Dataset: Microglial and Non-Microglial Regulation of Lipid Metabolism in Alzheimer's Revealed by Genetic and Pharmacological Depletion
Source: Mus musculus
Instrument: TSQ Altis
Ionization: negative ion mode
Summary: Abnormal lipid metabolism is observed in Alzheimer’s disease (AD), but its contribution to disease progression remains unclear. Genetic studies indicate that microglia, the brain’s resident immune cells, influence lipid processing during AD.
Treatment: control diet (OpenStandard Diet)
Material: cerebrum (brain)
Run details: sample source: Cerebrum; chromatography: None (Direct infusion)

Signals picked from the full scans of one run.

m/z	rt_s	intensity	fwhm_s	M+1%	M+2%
968.5	31	3.1e4	8	-	-
905.1	31	2.9e4	7	-	-
908.5	31	2.5e4	12	-	-
986.3	31	2.4e4	7	-	-
930.8	31	2.4e4	7	-	-
767.5	32	5.8e4	14	-	-
913.7	32	5.4e4	8	-	-
914.9	32	5.1e4	4	-	-
779.6	32	4.8e4	6	-	-
843.8	32	4.7e4	13	-	-
656.1	32	4.6e4	6	-	-
607.0	32	4.5e4	8	-	-
635.7	32	4.3e4	14	-	-
901.6	32	3.9e4	6	-	-
763.8	32	3.5e4	9	-	-
783.1	32	3.5e4	25	-	-
903.7	32	3.4e4	12	-	-
658.7	32	3.4e4	11	-	-
899.7	32	3.3e4	15	-	-
920.2	32	3.2e4	9	-	-
844.8	33	5.1e4	12	75	-
697.6	33	4.9e4	9	-	-
993.8	33	4.6e4	6	-	-
786.2	33	4.5e4	13	-	-
696.7	33	4.3e4	5	-	-
885.2	33	4.1e4	7	-	-
860.7	33	4.0e4	16	-	-
769.1	33	3.9e4	17	-	-
913.1	33	3.7e4	9	-	-
639.9	33	3.5e4	25	-	-
925.4	33	3.4e4	11	-	-
894.0	33	3.2e4	13	-	-
663.6	33	3.2e4	6	-	-
899.0	33	3.2e4	6	-	-
624.6	33	2.8e4	5	-	-
975.5	34	5.1e4	11	-	-
735.9	34	4.4e4	7	-	-
717.9	34	4.2e4	13	-	-
732.8	34	4.0e4	22	-	-
706.4	34	3.9e4	10	-	-
827.0	34	3.9e4	13	-	-
941.9	34	3.8e4	10	-	-
648.1	34	3.8e4	14	-	-
782.1	34	3.6e4	19	-	-
983.4	34	3.6e4	2	-	-
952.1	34	3.3e4	11	-	-
878.1	34	3.3e4	14	-	-
965.0	34	2.9e4	15	-	-
967.4	34	2.8e4	3	-	-
923.0	34	2.5e4	8	-	-
890.0	34	2.5e4	6	-	-
776.5	34	5.9e4	12	-	-
789.2	34	5.3e4	12	-	-
733.4	34	4.9e4	18	-	-
901.1	34	4.4e4	6	-	-
795.7	34	4.3e4	18	-	-
711.7	34	4.2e4	10	-	-
936.5	34	3.9e4	11	-	-
962.8	34	3.9e4	11	-	-
828.7	34	3.8e4	22	-	-
712.7	34	3.6e4	13	-	-
976.8	34	3.5e4	19	-	-
661.4	34	3.5e4	6	-	-
972.6	34	3.1e4	5	-	-
716.2	34	3.0e4	7	-	-
903.4	34	2.3e4	15	-	-
858.7	35	4.7e4	9	81	-
991.4	35	3.9e4	17	-	-
808.2	35	3.9e4	10	-	-
927.4	35	3.8e4	15	76	-
655.0	35	3.8e4	19	-	-
881.7	35	3.5e4	7	-	-
906.7	35	3.4e4	9	-	-
666.0	35	3.3e4	10	-	-
720.2	36	5.1e4	4	-	-
974.0	36	4.6e4	19	-	-
727.8	36	4.6e4	11	-	-
783.6	36	4.1e4	9	-	-
833.0	36	4.1e4	14	-	-
916.2	36	4.1e4	10	-	-
603.3	36	3.9e4	3	-	-
888.3	36	3.9e4	10	-	-
780.7	36	3.7e4	6	-	-
943.3	36	3.6e4	4	-	-
609.9	36	3.0e4	8	-	-
632.8	36	2.9e4	7	-	-
712.2	36	2.9e4	6	-	-
668.3	36	2.3e4	9	-	-
746.9	37	6.5e4	11	-	-
630.1	37	4.1e4	14	-	-
816.4	37	3.9e4	6	-	-
896.6	37	3.7e4	22	-	-
758.3	37	3.6e4	8	-	-
994.4	37	3.5e4	16	-	-
929.2	37	3.5e4	13	-	-
771.6	37	3.2e4	14	-	-
627.5	37	3.0e4	4	-	-
825.7	37	2.8e4	14	-	-
905.3	37	2.5e4	5	-	-
761.1	38	6.5e4	20	-	-
